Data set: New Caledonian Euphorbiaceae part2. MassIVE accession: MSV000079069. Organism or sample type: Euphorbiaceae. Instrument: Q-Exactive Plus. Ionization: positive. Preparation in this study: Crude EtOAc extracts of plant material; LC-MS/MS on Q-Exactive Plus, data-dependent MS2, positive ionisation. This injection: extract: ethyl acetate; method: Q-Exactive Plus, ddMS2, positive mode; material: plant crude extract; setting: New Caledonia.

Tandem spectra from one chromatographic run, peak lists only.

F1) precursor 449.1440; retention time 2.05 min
85.0290 (5), 147.0441 (22), 167.0339 (23), 179.0339 (34), 197.0448 (5), 205.0499 (9), 209.0445 (100), 210.0481 (5), 219.0651 (6), 233.0445 (20), 245.0444 (21), 247.0600 (4), 257.0446 (4), 263.0551 (8), 275.0547 (10), 287.0912 (42), 299.0901 (4), 311.0919 (4)

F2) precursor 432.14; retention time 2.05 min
147.0438 (17), 148.0472 (3), 179.0335 (29), 180.0371 (4), 191.0336 (3), 197.0443 (3), 205.0491 (50), 206.0526 (9), 219.0647 (4), 233.0440 (100), 234.0473 (22), 245.0440 (12), 247.0595 (3), 257.0440 (3), 263.0544 (5), 275.0541 (9), 299.0907 (3), 311.0921 (5)

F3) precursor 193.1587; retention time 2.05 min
55.0549 (25), 69.0704 (25), 81.0702 (39), 83.0495 (100), 93.0701 (19), 95.0858 (31), 107.0857 (37), 109.0649 (19), 109.1012 (36), 119.0855 (25), 121.1010 (17), 123.0805 (23), 123.1167 (17), 133.1010 (29), 135.1166 (37), 137.0958 (23), 175.1478 (39), 193.1584 (61)

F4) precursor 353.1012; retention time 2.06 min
147.0438 (14), 165.0541 (3), 177.0542 (3), 205.0492 (86), 206.0525 (5), 233.0440 (100), 234.0473 (6), 283.0959 (3), 311.0908 (7)

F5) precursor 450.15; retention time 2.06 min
85.0287 (9), 147.0438 (40), 148.0474 (7), 167.0336 (47), 168.0370 (7), 179.0336 (42), 205.0491 (9), 209.0441 (100), 210.0477 (19), 219.0647 (8), 233.0438 (20), 234.0474 (6), 245.0438 (23), 257.0434 (7), 263.0549 (8), 275.0546 (9), 287.0907 (61), 288.0941 (22)

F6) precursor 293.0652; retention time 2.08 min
97.0288 (4), 149.0233 (4), 167.0337 (7), 177.0548 (4), 179.0338 (100), 180.0373 (5), 191.0337 (8), 193.0497 (9), 197.0443 (12), 205.0494 (11), 209.0447 (6), 217.0497 (5), 219.0651 (29), 233.0443 (8), 245.0442 (7), 247.0602 (7), 263.0552 (4), 275.0547 (12)

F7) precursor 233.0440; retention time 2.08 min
135.0440 (3), 149.0596 (6), 177.0545 (24), 190.0262 (3), 205.0494 (100), 206.0528 (8), 233.0443 (21)

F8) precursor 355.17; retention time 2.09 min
65.8953 (1), 109.1009 (1), 114.0916 (3), 137.0596 (2), 147.0440 (3), 148.0475 (1), 177.0547 (1), 205.0496 (12), 206.0528 (18), 207.0544 (8), 233.0445 (10), 234.0476 (18), 235.0495 (12), 284.1002 (1), 312.0948 (1), 313.1034 (2), 337.1607 (1), 355.1725 (100)

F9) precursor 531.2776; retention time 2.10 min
66.0000 (1), 95.0860 (1), 121.0287 (1), 275.0744 (3), 280.9391 (1), 335.0940 (11), 376.9330 (1), 377.7809 (1), 399.2346 (5), 531.2772 (100)

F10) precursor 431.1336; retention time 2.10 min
64.0399 (9), 64.0436 (2), 147.0441 (15), 179.0339 (24), 197.0435 (3), 205.0494 (43), 206.0533 (3), 219.0645 (4), 233.0444 (100), 234.0477 (6), 245.0446 (12), 247.0603 (4), 263.0549 (6), 275.0550 (10), 299.0902 (4), 311.0897 (5), 353.1012 (3)

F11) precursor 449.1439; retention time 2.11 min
85.0286 (4), 147.0441 (15), 167.0338 (14), 179.0337 (33), 197.0445 (6), 205.0500 (8), 209.0444 (100), 210.0474 (6), 219.0647 (6), 233.0444 (17), 245.0443 (19), 257.0436 (4), 263.0561 (9), 275.0549 (8), 287.0544 (11), 287.0909 (25), 287.1249 (27), 299.0897 (5)

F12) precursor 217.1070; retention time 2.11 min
55.0549 (10), 83.0496 (18), 83.0860 (3), 85.0652 (4), 87.0445 (6), 89.0237 (5), 89.0601 (8), 101.0600 (16), 111.0443 (69), 112.0475 (3), 127.0755 (8), 129.0547 (5), 155.0702 (100), 156.0735 (6), 157.0108 (7), 173.0808 (40), 174.0843 (3), 217.1069 (19)

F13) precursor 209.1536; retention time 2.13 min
57.0706 (4), 71.0497 (5), 81.0704 (4), 93.0703 (4), 95.0496 (12), 99.0444 (21), 107.0859 (3), 109.0651 (100), 110.0684 (5), 111.0807 (3), 123.0807 (2), 133.1012 (8), 135.0805 (5), 151.1117 (3), 153.0910 (17), 173.1324 (4), 191.1430 (6), 209.1535 (6)

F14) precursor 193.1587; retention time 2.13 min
69.0705 (19), 71.0497 (22), 81.0704 (18), 93.0703 (23), 95.0859 (42), 107.0858 (74), 109.0650 (32), 109.1014 (34), 119.0857 (34), 121.1012 (24), 123.0806 (32), 123.1170 (26), 133.1012 (53), 135.0805 (33), 135.1168 (59), 137.0961 (20), 175.1481 (72), 193.1587 (100)

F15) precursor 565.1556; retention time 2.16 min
57.0341 (4), 64.0834 (7), 64.0871 (3), 69.0340 (3), 71.0498 (34), 73.0291 (5), 85.0289 (43), 97.0288 (5), 115.0392 (4), 129.0551 (5), 287.0549 (100), 288.0583 (8), 299.0546 (8), 329.0653 (9), 353.0652 (10), 365.0659 (6), 383.0757 (13), 401.0850 (3)

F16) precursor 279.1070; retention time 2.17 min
51.9335 (2), 57.0341 (14), 66.8993 (3), 69.0341 (14), 71.0499 (31), 73.0288 (14), 75.0447 (4), 83.0498 (10), 85.0289 (100), 97.0288 (15), 99.0442 (10), 115.0391 (12), 117.0547 (3), 129.0547 (10), 139.0385 (3), 149.0233 (25), 171.0654 (4), 180.0490 (2)

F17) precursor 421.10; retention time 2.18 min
61.0291 (2), 73.0290 (21), 74.0324 (4), 287.0550 (40), 288.0583 (100), 289.0605 (29), 300.0581 (4), 330.0690 (5), 354.0695 (4), 366.0683 (2), 384.0795 (4)

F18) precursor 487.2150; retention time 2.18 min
275.0737 (2), 333.0804 (2), 335.0946 (27), 336.0979 (3), 355.1722 (7), 356.1755 (1), 358.9846 (11), 359.9876 (3), 372.9638 (2), 376.9930 (3), 487.2148 (100)

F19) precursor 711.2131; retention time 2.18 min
57.0342 (4), 69.0341 (4), 71.0497 (30), 73.0290 (7), 83.0496 (11), 85.0289 (41), 97.0288 (5), 111.0444 (8), 114.0915 (4), 115.0391 (4), 129.0549 (11), 287.0547 (100), 288.0578 (8), 299.0555 (5), 329.0657 (4), 353.0660 (4), 383.0756 (7), 419.0986 (3)

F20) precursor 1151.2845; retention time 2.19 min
85.0289 (3), 155.0315 (18), 169.0473 (6), 287.0548 (2), 301.0894 (100), 302.0927 (4), 308.0293 (7), 309.0370 (23), 345.0443 (4), 395.0605 (2), 411.0540 (3), 441.0794 (5), 587.1376 (22), 588.1450 (3), 595.0726 (13)

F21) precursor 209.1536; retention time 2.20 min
69.0342 (11), 81.0340 (11), 81.0703 (10), 95.0496 (16), 95.0860 (11), 107.0858 (23), 109.0651 (53), 121.1014 (24), 123.0807 (14), 133.1014 (12), 149.0962 (12), 151.1118 (18), 153.0910 (10), 163.1482 (10), 165.1274 (100), 191.1429 (14), 203.9383 (13), 209.1533 (25)

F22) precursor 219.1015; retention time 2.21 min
129.0699 (13), 131.0856 (34), 134.9563 (7), 141.0700 (15), 157.0113 (7), 157.0647 (19), 158.0729 (7), 159.0065 (11), 159.0805 (26), 159.1165 (7), 169.0645 (12), 174.0675 (45), 175.0751 (14), 186.0676 (14), 189.0909 (100), 190.0945 (9), 201.0908 (43), 219.1014 (42)

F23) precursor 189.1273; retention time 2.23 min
79.0215 (8), 105.0701 (13), 119.0855 (24), 129.0697 (9), 131.0857 (20), 133.1013 (13), 144.9472 (12), 145.1011 (22), 147.0803 (19), 147.1169 (30), 156.0931 (26), 159.1165 (14), 161.0955 (11), 161.1322 (10), 171.1166 (73), 174.0674 (7), 174.1039 (10), 189.1272 (100)

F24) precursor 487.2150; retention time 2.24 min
114.0911 (1), 212.8677 (1), 235.1324 (1), 333.0773 (1), 335.0947 (7), 355.1722 (12), 356.1769 (1), 358.9852 (1), 445.1666 (1), 487.2141 (100)

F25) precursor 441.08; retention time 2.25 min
71.9217 (2), 73.0290 (5), 114.0916 (9), 137.0963 (3), 155.0313 (43), 299.0543 (12), 308.0289 (100), 308.0646 (3), 309.0360 (56), 310.0413 (3), 345.0456 (19), 441.0803 (10)

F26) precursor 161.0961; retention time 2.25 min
91.0547 (12), 93.0702 (3), 105.0702 (44), 118.0654 (3), 119.0857 (9), 131.0857 (7), 133.0653 (3), 133.1012 (100), 134.1046 (5), 143.0854 (4), 146.0726 (4), 161.0961 (45)

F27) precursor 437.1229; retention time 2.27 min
121.0286 (9), 123.0441 (10), 147.0440 (11), 165.0545 (4), 179.0342 (2), 191.0338 (100), 192.0372 (6), 207.0650 (3), 221.0445 (4), 233.0442 (2), 243.0651 (7), 343.0808 (3)

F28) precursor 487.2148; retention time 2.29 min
114.0918 (1), 174.0551 (1), 317.0840 (1), 333.0785 (1), 335.0941 (3), 355.1727 (17), 356.1763 (1), 487.2147 (100)

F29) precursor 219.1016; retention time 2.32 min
129.0700 (15), 131.0856 (28), 141.0698 (19), 157.0648 (19), 158.0728 (7), 159.0804 (29), 161.0964 (4), 169.0646 (15), 170.0726 (7), 174.0675 (48), 175.0749 (12), 186.0677 (13), 189.0909 (100), 190.0944 (9), 191.1060 (6), 201.0909 (43), 202.0946 (4), 219.1014 (41)

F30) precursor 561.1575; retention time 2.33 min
137.0596 (18), 163.0753 (2), 176.0088 (3), 185.0421 (5), 201.0907 (5), 219.1010 (11), 229.0684 (8), 266.0554 (12), 267.0630 (10), 317.0468 (3), 317.0841 (100), 318.0875 (7), 343.1736 (3), 363.2098 (6), 380.2490 (3), 381.2614 (16), 429.1162 (14), 561.1575 (60)

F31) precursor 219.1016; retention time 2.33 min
129.0700 (17), 131.0856 (30), 141.0698 (18), 157.0648 (20), 158.0721 (9), 159.0804 (27), 160.0836 (6), 169.0646 (13), 170.0715 (7), 174.0675 (55), 175.0731 (17), 186.0676 (13), 189.0910 (100), 190.0943 (26), 201.0909 (41), 202.0942 (10), 206.1089 (6), 219.1013 (39)

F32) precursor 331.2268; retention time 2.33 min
105.0702 (38), 119.0857 (69), 133.1012 (63), 145.1012 (83), 157.1011 (71), 159.1167 (100), 169.1012 (40), 171.1167 (78), 183.1167 (49), 207.1167 (45), 221.1323 (73), 223.1480 (39), 235.1478 (72), 237.1635 (39), 239.1791 (39), 263.1791 (92), 295.2054 (42), 313.2159 (37)

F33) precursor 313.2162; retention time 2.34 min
95.0859 (15), 105.0701 (15), 119.0857 (29), 133.1013 (19), 145.1012 (100), 157.1011 (24), 159.1167 (29), 169.1013 (23), 171.1168 (26), 183.1167 (25), 195.1166 (21), 207.1167 (25), 209.1324 (15), 221.1323 (38), 234.1403 (14), 235.1479 (21), 248.1555 (16), 263.1790 (24)

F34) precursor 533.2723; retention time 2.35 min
93.0226 (1), 111.8522 (1), 174.0823 (1), 181.0990 (1), 203.0525 (13), 258.9935 (1), 313.2169 (3), 326.3049 (1), 331.2273 (2), 353.2090 (1), 533.2719 (100)

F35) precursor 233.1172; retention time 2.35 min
128.0620 (15), 141.0699 (30), 143.0855 (71), 145.1012 (13), 151.0754 (17), 157.0647 (16), 169.0647 (39), 170.0725 (19), 171.0803 (100), 173.0961 (14), 174.0675 (41), 175.0752 (70), 186.0676 (36), 187.0746 (16), 188.0830 (65), 189.0908 (59), 201.0908 (96), 203.1065 (92)

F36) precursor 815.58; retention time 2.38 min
64.1854 (2), 64.1872 (3), 64.1909 (3), 96.7745 (1), 815.5811 (100)

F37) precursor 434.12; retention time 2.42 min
57.0342 (4), 63.9972 (4), 64.0009 (8), 71.0499 (40), 85.0290 (40), 86.0324 (4), 129.0549 (4), 287.0553 (100), 288.0586 (38)

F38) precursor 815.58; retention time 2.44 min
120.0925 (1), 125.8969 (1), 134.9015 (1), 216.9020 (1), 771.6306 (1), 815.5791 (100)

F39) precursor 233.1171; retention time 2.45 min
64.0811 (17), 128.0622 (14), 141.0698 (33), 143.0854 (66), 151.0750 (15), 157.0648 (15), 169.0645 (32), 170.0724 (14), 171.0802 (97), 173.0962 (15), 174.0674 (43), 175.0753 (72), 186.0672 (37), 188.0830 (56), 189.0908 (59), 201.0908 (98), 203.1065 (100), 204.1096 (14)

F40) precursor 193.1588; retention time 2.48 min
69.0704 (45), 71.0497 (46), 81.0704 (23), 93.0702 (29), 95.0859 (51), 105.0701 (32), 107.0857 (40), 109.0651 (39), 109.1014 (51), 119.0856 (45), 123.0804 (30), 123.1170 (49), 133.1011 (60), 135.1167 (64), 137.0960 (39), 147.1167 (23), 175.1481 (76), 193.1585 (100)

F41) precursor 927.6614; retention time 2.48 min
927.6609 (100)

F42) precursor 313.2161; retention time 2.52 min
119.0857 (80), 133.1013 (37), 145.1012 (100), 157.1011 (41), 159.1168 (30), 169.1013 (26), 171.1168 (63), 183.1169 (31), 207.1167 (34), 209.1323 (30), 221.1324 (54), 223.1480 (56), 235.1480 (45), 237.1636 (44), 248.1558 (24), 250.1716 (30), 263.1793 (64), 295.2054 (26)

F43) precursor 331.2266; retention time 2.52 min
69.0705 (16), 81.0705 (8), 97.0652 (34), 119.0857 (17), 129.0910 (14), 133.1012 (26), 145.1012 (22), 157.1012 (14), 159.1167 (13), 169.1014 (8), 171.1167 (44), 183.1167 (18), 185.1325 (100), 197.1326 (19), 237.1636 (14), 263.1796 (8), 268.1819 (15), 281.1898 (26)

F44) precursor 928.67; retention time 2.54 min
64.3936 (3), 928.6646 (100)

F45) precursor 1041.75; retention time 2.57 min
1040.7454 (84), 1041.7477 (100)

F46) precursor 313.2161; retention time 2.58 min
63.9987 (36), 107.0859 (26), 119.0857 (72), 133.1010 (32), 145.1013 (100), 151.0390 (62), 157.1010 (48), 159.1168 (25), 169.1012 (31), 171.1168 (66), 207.1172 (27), 209.1323 (29), 221.1324 (45), 223.1482 (52), 235.1486 (33), 237.1638 (41), 250.1712 (24), 263.1791 (56)

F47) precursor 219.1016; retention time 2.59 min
129.0699 (13), 131.0856 (30), 141.0698 (17), 157.0649 (17), 158.0729 (6), 159.0065 (7), 159.0805 (28), 159.1167 (11), 169.0646 (14), 173.1324 (6), 174.0676 (47), 175.0749 (13), 186.0673 (13), 189.0910 (100), 190.0943 (8), 191.1066 (8), 201.0910 (40), 219.1014 (41)

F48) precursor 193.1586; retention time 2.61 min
55.0549 (35), 67.0549 (18), 69.0705 (28), 81.0703 (34), 83.0496 (64), 93.0701 (20), 95.0858 (33), 105.0702 (31), 107.0857 (26), 109.1013 (54), 119.0855 (53), 133.0646 (18), 133.1010 (68), 135.1165 (29), 137.0961 (25), 147.1164 (20), 175.1480 (100), 193.1585 (44)

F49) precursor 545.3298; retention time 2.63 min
203.0525 (17), 365.2659 (100), 366.2695 (12), 383.2755 (7), 545.3290 (96)

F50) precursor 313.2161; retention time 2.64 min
119.0856 (98), 133.1011 (36), 145.1010 (100), 157.1009 (59), 159.1165 (28), 169.1012 (28), 171.1167 (62), 183.1168 (35), 185.1323 (50), 195.1168 (28), 197.1321 (29), 207.1164 (31), 221.1319 (42), 223.1477 (46), 235.1478 (40), 237.1635 (46), 263.1790 (50), 313.2157 (89)

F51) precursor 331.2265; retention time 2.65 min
69.0704 (6), 97.0651 (13), 119.0857 (8), 129.0911 (5), 133.1012 (11), 137.0596 (7), 145.1010 (5), 151.0752 (9), 157.1010 (7), 159.1166 (5), 170.1085 (4), 171.1166 (26), 183.1165 (13), 185.1323 (100), 186.1358 (7), 227.1064 (4), 237.1632 (8), 281.1892 (7)

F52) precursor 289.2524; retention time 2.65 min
69.0705 (47), 81.0703 (100), 93.0704 (54), 95.0858 (70), 98.9757 (56), 105.0700 (33), 107.0858 (72), 109.1014 (67), 119.0856 (39), 121.1013 (51), 123.1168 (68), 135.1169 (44), 137.0596 (54), 149.1326 (32), 161.1321 (39), 163.1479 (31), 175.1477 (33), 289.2509 (41)

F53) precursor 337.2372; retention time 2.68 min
64.0269 (11), 81.0703 (11), 93.0701 (10), 95.0858 (19), 105.0702 (11), 107.0858 (29), 109.1015 (14), 119.0856 (13), 121.1013 (34), 133.1010 (10), 135.0804 (100), 135.1167 (19), 137.0960 (11), 147.1165 (14), 149.0959 (37), 161.0960 (12), 161.1323 (15), 319.2263 (13)

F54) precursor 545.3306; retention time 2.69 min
114.0918 (3), 203.0529 (27), 309.2039 (8), 365.2664 (81), 366.2697 (11), 383.2774 (6), 387.1997 (4), 413.2156 (5), 515.3177 (4), 545.3294 (100)

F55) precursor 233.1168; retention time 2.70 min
107.0859 (17), 119.0859 (19), 141.0698 (19), 143.0855 (36), 145.0647 (48), 145.1012 (55), 158.0722 (45), 159.1165 (26), 169.0643 (19), 171.0806 (31), 173.0960 (100), 187.1479 (30), 188.0830 (34), 189.0908 (17), 201.0908 (86), 203.1066 (34), 215.1068 (16), 233.1161 (66)

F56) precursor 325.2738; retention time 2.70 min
55.0549 (23), 57.0705 (21), 67.0549 (15), 69.0705 (63), 81.0703 (100), 83.0497 (15), 83.0861 (29), 93.0703 (70), 95.0859 (100), 97.1015 (18), 107.0858 (37), 109.1014 (56), 111.0806 (59), 121.1013 (55), 123.1168 (42), 133.1014 (15), 135.1169 (23), 149.1325 (17)

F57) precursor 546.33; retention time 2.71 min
96.0812 (3), 114.0918 (32), 203.0529 (28), 204.0567 (3), 209.1658 (4), 228.1595 (7), 309.2043 (3), 322.2494 (3), 341.2439 (4), 365.2668 (100), 366.2702 (39), 367.2775 (3), 383.2773 (7), 384.2813 (3), 546.3336 (51)

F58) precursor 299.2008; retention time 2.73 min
79.0548 (19), 81.0704 (100), 95.0859 (16), 119.0857 (22), 133.1012 (48), 157.1012 (48), 169.1011 (24), 171.1167 (19), 181.1010 (19), 183.1168 (94), 184.1240 (20), 185.0961 (17), 185.1326 (19), 187.1118 (35), 195.1167 (16), 200.1196 (24), 281.1899 (24), 299.2006 (52)

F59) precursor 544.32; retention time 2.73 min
203.0525 (40), 204.0560 (2), 333.2401 (4), 363.2503 (100), 364.2539 (34), 365.2658 (72), 381.2587 (7), 383.2765 (6), 513.3018 (4), 514.3049 (2), 544.3174 (44)

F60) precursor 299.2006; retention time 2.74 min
79.0546 (19), 81.0703 (100), 95.0859 (17), 119.0856 (23), 133.1011 (50), 145.1011 (17), 157.1010 (42), 159.1169 (16), 169.1014 (21), 171.1167 (18), 181.1008 (19), 183.1167 (74), 184.1221 (28), 185.1327 (18), 187.1117 (26), 195.1172 (15), 200.1191 (21), 299.1998 (40)
